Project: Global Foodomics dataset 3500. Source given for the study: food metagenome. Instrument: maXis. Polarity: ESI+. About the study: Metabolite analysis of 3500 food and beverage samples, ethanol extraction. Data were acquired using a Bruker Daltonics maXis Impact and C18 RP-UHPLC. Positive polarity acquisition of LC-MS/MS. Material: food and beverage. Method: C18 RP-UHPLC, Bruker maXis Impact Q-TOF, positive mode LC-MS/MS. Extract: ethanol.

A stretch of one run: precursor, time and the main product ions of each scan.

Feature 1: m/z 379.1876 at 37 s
- 379.1875|100
- 319.1649|9
- 290.1590|5
- 289.1564|18
- 288.1430|2
- 229.1392|2
- 227.1054|2
- 221.0901|2
- 211.1037|2
- 209.0906|2
- 199.1095|2
- 197.0934|3
- 196.0759|3
- 185.0904|2
- 179.0832|2
- 106.0729|6
- 105.0708|69
- 103.0544|3

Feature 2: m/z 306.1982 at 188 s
- 251.0923|100
- 236.0684|3
- 210.1622|2
- 208.0382|1
- 207.0650|25
- 191.0352|1
- 179.0707|2
- 175.0395|33
- 164.0474|3
- 151.0396|2
- 147.0444|13
- 143.1162|2
- 132.0547|1
- 129.1031|6
- 119.0486|6
- 91.0572|2
- 86.0976|1
- 84.0811|1

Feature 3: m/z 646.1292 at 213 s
- 643.1949|4
- 622.0288|11
- 525.2972|6
- 521.0646|8
- 503.0557|6
- 488.0891|18
- 487.0852|100
- 487.0080|3
- 465.1043|5
- 419.0298|3
- 403.0570|4
- 395.0306|12
- 377.0160|4
- 359.0110|3
- 325.0346|6
- 324.0278|8
- 303.0510|15
- 185.0445|11

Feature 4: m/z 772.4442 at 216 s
- 772.4546|3
- 757.4460|2
- 756.4471|11
- 756.3337|1
- 755.4421|48
- 754.4373|100
- 754.2252|1
- 624.7600|1
- 617.2908|1
- 616.7827|2
- 593.3893|1
- 592.3834|5

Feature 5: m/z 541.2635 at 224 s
- 541.2616|100

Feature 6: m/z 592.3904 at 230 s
- 592.3956|20
- 548.3453|5
- 547.3317|16
- 395.0284|3
- 288.0600|10
- 287.0555|100
- 286.9846|3
- 221.1363|5
- 177.1136|20
- 133.0867|44
- 89.0615|14

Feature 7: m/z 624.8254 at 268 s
- 623.0323|16
- 622.0288|100
- 558.0170|3
- 541.0069|1
- 540.0070|11
- 477.9893|3
- 475.9949|2
- 455.9882|1
- 415.9743|1
- 413.9776|1
- 393.9701|2

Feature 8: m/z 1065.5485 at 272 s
- 1065.5450|50
- 904.4966|14
- 903.4957|30
- 579.3817|16
- 435.2770|20
- 418.3404|19
- 417.3371|58
- 399.3274|17
- 325.1139|17
- 285.2605|12
- 274.2263|19
- 273.2223|100
- 256.2120|13
- 255.2121|67
- 167.1063|14
- 163.0592|52
- 145.0496|46
- 127.0406|18

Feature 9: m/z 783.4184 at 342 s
- 783.4149|100
- 135.0012|4

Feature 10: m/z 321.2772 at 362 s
- 321.2801|21
- 210.1548|11
- 209.1515|100
- 209.1155|4
- 150.1104|5
- 139.0749|5
- 127.0749|7

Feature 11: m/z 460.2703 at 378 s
- 415.2165|6
- 281.1364|11
- 147.0658|5
- 136.0858|7
- 135.0803|62
- 133.0650|5
- 129.0546|10
- 120.0857|6
- 119.0864|100

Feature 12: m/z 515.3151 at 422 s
- 515.3153|14
- 486.2789|5
- 485.7783|6
- 479.3370|3
- 479.3124|3
- 478.3295|14
- 478.2637|3
- 460.2544|18
- 459.2504|100
- 314.2775|6
- 313.2746|25
- 216.9810|4
- 198.9681|4
- 184.0741|5
- 180.9576|3
- 146.9824|16
- 104.1079|56
- 86.0960|4

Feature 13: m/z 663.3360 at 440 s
- 663.3374|100
- 623.0426|2
- 622.0338|17
- 543.3818|1
- 184.0758|3
- 177.1151|2
- 133.0878|2

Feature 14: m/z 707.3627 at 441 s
- 707.3641|100
- 607.4299|2
- 605.4276|1
- 587.4203|1
- 184.0738|4

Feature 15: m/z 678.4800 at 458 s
- 678.4805|17
- 661.4520|6
- 291.2323|28
- 273.2264|5
- 247.2063|21
- 185.0783|5
- 184.0745|100
- 177.1136|8
- 165.0930|9
- 133.0865|16

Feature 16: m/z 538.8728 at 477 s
- 537.3376|35
- 188.1061|34
- 184.0755|61
- 177.1142|62
- 133.0881|100
- 89.0604|66

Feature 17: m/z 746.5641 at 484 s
- 746.5620|36
- 604.5399|27
- 603.5322|54
- 548.3358|19
- 547.3344|84
- 415.2585|15
- 221.1427|15
- 199.2061|15
- 185.0724|9
- 184.0742|92
- 178.1171|13
- 177.1127|63
- 133.0878|100
- 89.0597|33

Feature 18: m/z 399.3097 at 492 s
- 399.3103|100
- 338.2093|2
- 337.2071|13
- 231.0828|3
- 175.0183|6

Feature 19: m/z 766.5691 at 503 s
- 628.5392|3
- 627.5300|5
- 526.3337|2
- 341.3095|1
- 186.0817|1
- 185.0775|8
- 184.0751|100

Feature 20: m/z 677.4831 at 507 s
- 677.4827|100
- 368.2061|4
- 367.1950|11
- 353.2665|3
- 351.2354|3
- 185.0785|3
- 184.0750|38

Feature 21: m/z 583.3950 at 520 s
- 583.3940|100
- 558.0167|3
- 505.3423|5
- 389.2494|5

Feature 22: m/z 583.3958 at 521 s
- 583.3954|100
- 581.3663|2
- 505.3314|3
- 389.2531|3
- 313.2046|3

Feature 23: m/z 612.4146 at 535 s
- 612.4147|100
- 505.3369|3
- 447.2982|4
- 331.2153|4
- 175.1332|3
- 117.0930|3

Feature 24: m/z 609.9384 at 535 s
- 608.3715|60
- 607.4101|88
- 561.3569|54
- 505.3395|68
- 448.2913|58
- 447.3015|100
- 389.2547|85
- 117.0916|82

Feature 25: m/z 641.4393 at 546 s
- 641.4385|100
- 505.3342|4
- 447.2918|3
- 233.1802|2
- 184.0717|3
- 175.1351|3
- 157.1021|2
- 81.0347|2

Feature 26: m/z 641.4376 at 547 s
- 641.4385|100
- 563.3835|3
- 505.3390|3
- 447.3021|3
- 389.2525|5
- 331.2178|2
- 313.2069|2
- 184.0755|2
- 175.1388|2
- 117.0921|3

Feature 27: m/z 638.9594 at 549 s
- 563.3792|61
- 505.3318|99
- 184.0739|100
- 117.0907|92

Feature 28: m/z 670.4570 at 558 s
- 670.4571|100
- 622.0290|7
- 621.4243|2
- 575.4974|3
- 563.3749|3
- 505.3383|2
- 389.2542|3
- 157.1015|2

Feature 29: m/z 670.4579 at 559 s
- 670.4575|100
- 622.0258|6
- 621.4218|2
- 563.3722|2
- 505.3363|2
- 447.2929|4
- 389.2519|4
- 175.1336|2
- 117.0927|5

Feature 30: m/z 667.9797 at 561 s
- 665.4315|29
- 623.0338|27
- 622.0290|100
- 563.3758|28
- 447.2952|46
- 389.2567|32
- 186.1251|29
- 184.0770|29
- 157.1271|20
- 117.0910|34

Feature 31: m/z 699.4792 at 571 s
- 699.4788|100
- 600.5114|2
- 599.5025|6
- 563.3787|4
- 505.3379|4
- 448.3002|2
- 447.2906|4
- 389.2494|3
- 339.2901|7
- 337.2716|3
- 263.2355|2
- 233.1774|3
- 215.1498|2
- 185.0774|4
- 184.0742|84
- 175.1342|2
- 157.1042|2
- 117.0908|3

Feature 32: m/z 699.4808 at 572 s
- 699.4766|100
- 679.4703|2
- 621.4225|4
- 600.5091|3
- 599.5027|6
- 563.3735|3
- 505.3407|3
- 447.2953|5
- 389.2526|4
- 339.2911|6
- 337.2771|3
- 306.2805|2
- 279.2666|2
- 186.1265|3
- 185.0779|3
- 184.0743|92
- 175.1301|3
- 117.0937|3

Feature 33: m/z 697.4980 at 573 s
- 694.4716|11
- 679.4685|9
- 621.4166|17
- 600.5002|17
- 599.5102|19
- 563.3835|8
- 505.3366|10
- 447.2863|8
- 389.2530|7
- 364.2722|9
- 339.2839|8
- 337.2787|8
- 331.2166|7
- 263.2461|9
- 185.0787|8
- 184.0754|100
- 175.1346|7
- 117.0923|14

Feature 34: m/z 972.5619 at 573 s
- 972.5576|4
- 954.5488|3
- 937.5387|3
- 936.5428|4
- 889.5164|3
- 888.5179|7
- 671.4979|14
- 670.4937|48
- 669.4895|100
- 386.2776|5
- 385.2755|14
- 304.0815|5
- 286.0698|4
- 220.0383|7
- 206.1036|4
- 188.0941|13
- 152.0728|4
- 131.0862|4

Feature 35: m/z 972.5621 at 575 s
- 972.5640|4
- 918.5345|2
- 889.5262|4
- 888.5214|7
- 671.4976|13
- 670.4935|49
- 669.4899|100
- 386.2817|6
- 385.2749|15
- 304.0790|6
- 286.0681|6
- 220.0378|8
- 206.1023|4
- 201.1647|3
- 188.0927|12
- 152.0707|2
- 131.0858|2
- 105.0707|3

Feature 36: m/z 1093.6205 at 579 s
- 1093.6171|15
- 765.5615|1
- 764.5588|2
- 695.5043|2
- 401.1205|3
- 400.1215|17
- 400.0717|1
- 399.1194|100
- 381.1088|2
- 301.1398|5
- 184.0762|1

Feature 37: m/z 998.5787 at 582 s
- 998.5775|5
- 981.5715|3
- 980.5657|5
- 902.5336|2
- 697.5121|13
- 696.5090|50
- 695.5059|100
- 385.2738|3
- 304.0806|2
- 286.0711|3
- 220.0386|2
- 208.0393|2
- 206.1037|6
- 189.0959|2
- 188.0933|26
- 170.0834|2
- 145.1021|2
- 131.0865|2

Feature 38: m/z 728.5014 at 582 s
- 728.4995|22
- 447.2971|1
- 185.0775|5
- 184.0747|100
- 125.0008|1
- 86.0978|1

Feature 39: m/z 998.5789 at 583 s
- 998.5788|4
- 981.5692|2
- 980.5652|3
- 962.5560|2
- 915.5333|2
- 914.5361|4
- 698.5176|2
- 697.5110|13
- 696.5086|53
- 695.5052|100
- 385.2767|3
- 304.0806|3
- 286.0697|3
- 268.0591|2
- 220.0386|4
- 206.1033|6
- 188.0933|18
- 131.0873|2

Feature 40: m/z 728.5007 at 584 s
- 728.4985|31
- 563.3793|1
- 505.3403|1
- 447.2976|2
- 339.2958|1
- 185.0775|4
- 184.0748|100
- 125.0024|1

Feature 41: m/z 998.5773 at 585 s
- 998.5778|5
- 980.5645|3
- 963.5601|3
- 962.5563|4
- 915.5377|4
- 914.5342|8
- 698.5157|2
- 697.5121|14
- 696.5086|55
- 695.5054|100
- 385.2766|3
- 304.0809|4
- 286.0712|3
- 268.0596|3
- 220.0385|6
- 206.1038|4
- 188.0933|9
- 152.0717|4

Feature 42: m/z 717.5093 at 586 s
- 679.4542|5
- 622.4227|3
- 577.5158|5
- 576.5037|6
- 575.5045|18
- 563.3768|8
- 505.3329|8
- 447.2977|10
- 389.2524|6
- 387.2415|4
- 337.2789|3
- 233.1778|5
- 185.0809|5
- 184.0746|100
- 175.1342|8
- 157.1239|3
- 117.0920|11
- 115.0788|6

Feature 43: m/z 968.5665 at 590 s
- 968.5645|5
- 915.5371|4
- 914.5331|7
- 698.5143|2
- 697.5109|13
- 696.5085|53
- 695.5050|100
- 604.3066|2
- 385.2754|4
- 274.0709|3
- 238.0508|2
- 220.0381|7
- 176.0932|8
- 158.0822|6
- 145.1024|2
- 133.1017|2
- 131.0861|2
- 119.0859|2

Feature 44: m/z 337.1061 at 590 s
- 337.1093|14
- 265.2719|11
- 264.2715|60
- 236.2397|28
- 185.0765|9
- 184.0749|100
- 125.0017|21
- 86.0967|7
- 60.0845|5

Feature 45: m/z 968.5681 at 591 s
- 968.5654|5
- 915.5378|5
- 914.5341|8
- 697.5114|11
- 696.5098|53
- 695.5059|100
- 671.5070|13
- 385.2759|6
- 274.0710|4
- 220.0384|10
- 201.1653|2
- 176.0934|9
- 158.0820|10
- 145.1016|2
- 133.1024|2
- 131.0872|3
- 119.0867|2
- 117.0710|2

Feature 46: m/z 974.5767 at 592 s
- 974.5715|5
- 956.5612|3
- 938.5550|4
- 891.5374|4
- 890.5374|8
- 697.5119|4
- 673.5123|11
- 672.5081|51
- 671.5057|100
- 386.2799|5
- 385.2767|14
- 304.0797|4
- 268.0599|3
- 220.0387|6
- 206.1031|4
- 203.1819|4
- 188.0934|9
- 152.0722|4

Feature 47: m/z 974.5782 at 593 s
- 974.5773|3
- 938.5556|3
- 891.5395|4
- 890.5363|6
- 673.5114|12
- 672.5093|45
- 671.5064|100
- 386.2798|4
- 385.2757|13
- 304.0797|4
- 286.0689|3
- 281.0902|3
- 263.0796|3
- 220.0391|8
- 206.1042|4
- 203.1800|4
- 188.0938|10
- 152.0708|3

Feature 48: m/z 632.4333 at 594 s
- 632.4316|100
- 630.7526|5
- 630.4147|10
- 630.0762|7
- 467.4330|2
- 461.3568|3
- 440.3841|3
- 439.3811|5
- 411.3440|4
- 383.3147|3
- 356.2885|2
- 355.2917|3
- 184.0765|3
- 127.1118|3

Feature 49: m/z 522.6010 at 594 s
- 522.5994|100
- 520.5880|7
- 381.3263|4
- 250.2519|6
- 184.0748|13

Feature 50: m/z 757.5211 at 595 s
- 757.5204|63
- 679.4607|2
- 621.4246|2
- 563.3781|2
- 505.3322|1
- 447.2903|2
- 389.2520|3
- 186.1254|1
- 185.0766|3
- 184.0746|100
- 175.1362|2
- 157.1048|1
- 125.0017|1
- 117.0917|2
- 86.0985|2

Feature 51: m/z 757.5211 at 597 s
- 757.5195|48
- 737.4999|1
- 679.4625|2
- 621.4246|1
- 563.3795|3
- 505.3394|2
- 447.2935|3
- 389.2507|2
- 186.1274|1
- 185.0781|6
- 184.0746|100
- 175.1349|2
- 125.0029|2
- 117.0924|2

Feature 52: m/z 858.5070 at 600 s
- 858.5073|33
- 855.5755|6
- 854.5664|7
- 817.4736|3
- 816.4688|10
- 815.4613|21
- 719.4933|7
- 718.4908|22
- 717.4876|46
- 696.5098|5
- 695.5059|10
- 487.2237|5
- 186.0796|10
- 185.0774|23
- 184.0746|100
- 164.0094|21
- 125.0004|3
- 120.9680|6

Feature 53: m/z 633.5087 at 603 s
- 633.5078|100
- 630.7576|2
- 630.4171|4
- 489.3905|3
- 461.3613|5
- 447.2905|4
- 439.3805|10
- 433.3279|3
- 411.3483|6
- 405.2972|5
- 383.3204|5
- 377.2642|3
- 355.2846|9
- 211.2093|2
- 184.0757|5
- 175.1364|2
- 155.1430|2
- 127.1138|4

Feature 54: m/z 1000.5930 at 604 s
- 1000.5894|4
- 983.5938|2
- 982.5817|2
- 965.5749|2
- 964.5724|4
- 917.5523|4
- 916.5500|7
- 700.5303|2
- 699.5270|13
- 698.5234|53
- 697.5206|100
- 304.0816|3
- 286.0708|3
- 268.0605|3
- 220.0387|5
- 206.1031|3
- 188.0925|8
- 152.0724|3

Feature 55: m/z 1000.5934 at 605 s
- 1000.5934|6
- 982.5805|3
- 965.5663|3
- 964.5734|3
- 917.5537|5
- 916.5530|7
- 700.5366|2
- 699.5284|15
- 698.5250|53
- 697.5208|100
- 387.2919|2
- 304.0803|4
- 286.0707|3
- 268.0575|3
- 220.0375|7
- 206.1029|3
- 188.0920|9
- 152.0710|3

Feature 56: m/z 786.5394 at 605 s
- 786.5405|44
- 784.5889|6
- 679.4704|1
- 604.5380|3
- 603.5345|7
- 563.3798|2
- 505.3361|1
- 186.1251|1
- 186.0801|1
- 185.0773|8
- 184.0746|100
- 175.1351|1
- 146.9818|1
- 125.0020|2
- 117.0909|2
- 86.0971|1

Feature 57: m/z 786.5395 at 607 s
- 786.5411|66
- 784.5889|7
- 737.5084|2
- 679.4662|3
- 621.4215|2
- 604.5362|3
- 603.5352|9
- 563.3781|2
- 505.3384|3
- 447.2932|3
- 389.2485|2
- 233.1745|1
- 186.1270|2
- 185.0779|7
- 184.0749|100
- 175.1360|2
- 117.0923|4
- 86.0973|2

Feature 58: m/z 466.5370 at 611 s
- 466.5379|100
- 464.5207|1
- 242.2852|3
- 199.0051|1
- 193.0161|1
- 191.0034|1
- 189.0080|2
- 184.0746|12
- 181.0219|2
- 169.0150|2
- 167.0012|3
- 163.0150|4
- 157.0179|1
- 155.0011|2
- 140.9857|2
- 131.0009|1
- 124.9995|2
- 86.0984|3

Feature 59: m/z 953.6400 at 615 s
- 881.5807|1
- 880.5786|5
- 879.5757|18
- 878.5721|26
- 649.5196|2
- 551.3314|1
- 550.3298|2
- 262.0556|2
- 186.0799|1
- 185.0781|6
- 184.0748|100

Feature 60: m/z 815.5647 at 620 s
- 815.5610|100
- 795.5457|2
- 737.5064|2
- 679.4615|4
- 673.5206|2
- 621.4158|4
- 563.3785|3
- 506.3398|2
- 505.3349|4
- 447.2936|5
- 389.2527|3
- 233.1781|2
- 186.1251|3
- 185.0769|4
- 184.0750|57
- 157.1026|2
- 117.0915|4
- 115.0763|2
